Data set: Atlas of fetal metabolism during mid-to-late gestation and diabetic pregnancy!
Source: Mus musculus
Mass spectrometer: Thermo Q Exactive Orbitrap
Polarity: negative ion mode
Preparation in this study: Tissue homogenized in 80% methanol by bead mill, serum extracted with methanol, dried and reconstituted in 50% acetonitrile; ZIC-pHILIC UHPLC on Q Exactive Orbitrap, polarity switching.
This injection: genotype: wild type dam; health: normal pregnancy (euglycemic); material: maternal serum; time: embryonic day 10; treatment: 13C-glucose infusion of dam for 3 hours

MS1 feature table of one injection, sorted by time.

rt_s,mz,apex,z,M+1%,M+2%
1518,277.183,1.2e4,-,-,-
1522,169.122,1.6e4,-,-,-
1522,227.164,9.7e3,-,-,-
1529,169.085,1.8e4,-,-,-
1533,182.933,4.8e4,-,-,-
1533,184.894,2.1e4,-,-,-
1540,184.994,1.3e4,-,-,-
1547,183.030,6.3e4,-,-,-
1550,94.991,3.5e4,-,-,-
1554,94.968,2.0e4,-,-,-
1554,166.060,1.5e4,-,-,-
1558,182.992,6.3e4,-,-,-
1558,182.999,1.8e4,-,-,-
1558,94.982,1.1e4,-,-,-
1565,183.027,9.5e4,-,-,-
1565,324.909,1.1e4,-,-,-
1568,79.955,2.5e4,-,-,-
1568,166.108,1.4e4,-,-,-
1576,182.897,9.0e4,-,-,-
1579,167.052,1.6e4,-,-,-
1583,182.955,1.1e5,-,-,-
1583,94.991,2.8e4,-,-,-
1583,166.045,1.7e4,-,-,-
1586,101.059,4.0e5,-,-,-
1586,184.951,3.5e4,-,-,-
1590,182.979,3.6e4,-,-,-
1590,184.976,1.0e4,-,-,-
1594,182.938,9.4e4,-,-,-
1594,183.029,8.9e4,-,-,-
1594,166.031,1.9e4,-,-,-
1594,237.133,1.3e4,-,-,-
1597,184.894,2.9e4,-,-,-
1600,182.898,7.1e4,-,-,-
1600,182.945,3.4e4,-,-,-
1600,83.023,1.1e4,-,-,-
1604,100.984,2.7e5,-,-,-
1604,182.996,3.5e4,-,-,-
1615,184.967,6.2e4,-,-,-
1615,166.060,1.7e4,-,-,-
1618,182.990,1.2e5,-,-,-
1625,100.984,2.7e5,-,-,-
1625,167.052,2.0e4,-,-,-
1635,100.984,2.9e5,-,-,-
1635,182.981,3.6e4,-,-,-
1635,184.944,1.2e4,-,-,-
1635,184.977,1.1e4,-,-,-
1649,184.989,3.9e4,-,-,-
1656,79.955,2.5e4,-,-,-
1659,100.984,2.9e5,-,-,-
